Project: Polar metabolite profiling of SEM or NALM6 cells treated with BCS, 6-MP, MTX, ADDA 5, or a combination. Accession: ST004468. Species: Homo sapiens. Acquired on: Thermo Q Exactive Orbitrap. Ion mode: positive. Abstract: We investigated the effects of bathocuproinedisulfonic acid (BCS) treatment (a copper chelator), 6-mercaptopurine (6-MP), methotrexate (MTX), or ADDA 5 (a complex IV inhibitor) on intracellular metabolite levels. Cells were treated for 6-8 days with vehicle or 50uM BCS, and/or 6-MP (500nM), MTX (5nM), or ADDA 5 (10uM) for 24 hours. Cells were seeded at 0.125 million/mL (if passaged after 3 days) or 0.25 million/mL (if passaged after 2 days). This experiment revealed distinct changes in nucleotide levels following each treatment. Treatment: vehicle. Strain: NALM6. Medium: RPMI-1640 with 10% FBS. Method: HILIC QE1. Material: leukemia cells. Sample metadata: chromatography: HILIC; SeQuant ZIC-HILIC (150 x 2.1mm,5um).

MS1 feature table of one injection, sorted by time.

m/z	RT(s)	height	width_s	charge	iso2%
282.142	91	7.2e4	23	-	-
459.415	91	7.2e4	26	-	-
564.223	91	6.6e4	28	-	-
250.891	91	6.5e4	36	-	-
464.372	91	6.4e4	21	-	-
430.243	91	6.3e4	28	-	-
451.258	91	6.2e4	13	-	-
162.055	91	6.1e4	23	-	-
200.164	93	1.4e5	56	-	-
273.253	93	1.4e5	36	-	-
87.092	93	1.3e5	26	-	-
151.096	93	1.3e5	37	-	-
109.063	93	8.8e4	21	-	-
242.211	93	7.9e4	29	-	-
130.061	93	6.6e4	46	-	-
72.044	93	6.4e4	16	-	-
168.069	93	6.4e4	10	-	-
187.180	93	6.1e4	20	-	-
89.034	93	6.0e4	24	-	-
214.143	93	5.0e4	8	-	-
234.077	95	1.1e5	77	-	-
124.102	96	2.4e5	10	-	-
98.047	96	2.0e5	15	-	-
100.082	96	1.6e5	15	-	-
436.222	96	1.4e5	29	-	-
101.066	96	1.4e5	15	-	-
88.112	96	9.9e4	52	-	-
192.138	96	9.0e4	65	-	-
165.077	96	8.9e4	13	-	-
226.159	96	8.5e4	64	-	-
308.167	96	7.8e4	28	-	-
124.055	96	5.6e4	15	-	-
163.075	96	5.1e4	11	-	-
128.953	98	4.8e5	70	-	-
118.122	98	9.9e4	33	-	-
84.064	98	9.0e4	41	-	-
213.098	98	8.0e4	86	-	-
365.026	98	6.0e4	11	-	-
327.008	98	5.9e4	18	-	-
139.074	99	6.3e5	15	-	-
518.256	99	5.9e5	33	1	-
163.097	99	3.8e5	16	-	-
294.115	99	3.8e5	85	-	-
338.157	99	3.4e5	56	1	-
356.167	99	3.0e5	66	1	-
239.148	99	2.4e5	37	-	-
386.162	99	2.4e5	56	-	-
548.228	99	2.3e5	37	-	-
412.389	99	2.1e5	41	-	-
198.149	99	2.0e5	44	-	-
312.126	99	1.6e5	60	-	-
445.382	99	1.4e5	15	-	-
244.088	99	1.4e5	56	-	-
270.115	99	1.3e5	36	-	-
170.117	99	1.3e5	63	-	-
485.219	99	1.2e5	18	-	-
595.244	99	1.2e5	39	-	-
158.117	99	1.1e5	44	-	-
254.084	99	1.0e5	41	-	-
256.227	99	9.6e4	50	-	-
248.091	99	9.5e4	87	-	-
216.196	99	9.4e4	48	-	-
462.209	99	9.1e4	7	-	-
238.122	99	8.7e4	81	-	-
186.149	99	8.6e4	58	-	-
415.173	99	7.7e4	7	-	-
471.269	99	7.6e4	29	-	-
252.105	99	7.5e4	59	-	-
96.055	99	7.4e4	13	-	-
372.238	99	7.2e4	50	-	-
155.106	99	6.9e4	37	-	-
150.055	99	6.8e4	18	-	-
425.287	99	6.5e4	21	-	-
432.387	99	5.1e4	11	-	-
82.052	101	7.1e5	13	-	-
104.107	101	1.9e5	18	-	-
159.157	101	1.9e5	68	-	-
123.446	101	1.0e5	11	-	-
121.063	101	9.6e4	31	-	-
245.194	101	7.6e4	56	-	-
116.082	101	7.4e4	24	-	-
179.045	101	7.2e4	13	-	-
80.049	101	6.3e4	49	-	-
124.073	103	2.2e5	21	-	-
124.102	103	1.7e5	18	-	-
119.090	103	1.6e5	42	-	-
124.106	103	1.5e5	10	-	-
89.071	103	1.2e5	26	-	-
152.082	103	9.8e4	13	-	-
102.066	103	9.8e4	61	-	-
119.081	103	9.5e4	41	-	-
427.166	103	9.4e4	42	-	-
142.086	103	9.4e4	33	-	-
170.092	103	8.2e4	8	-	-
525.280	103	8.2e4	84	-	-
244.932	103	7.8e4	51	-	-
143.081	103	4.9e4	16	-	-
282.132	104	2.1e5	67	-	-
368.167	104	1.5e5	68	-	-
503.230	104	1.4e5	26	-	-
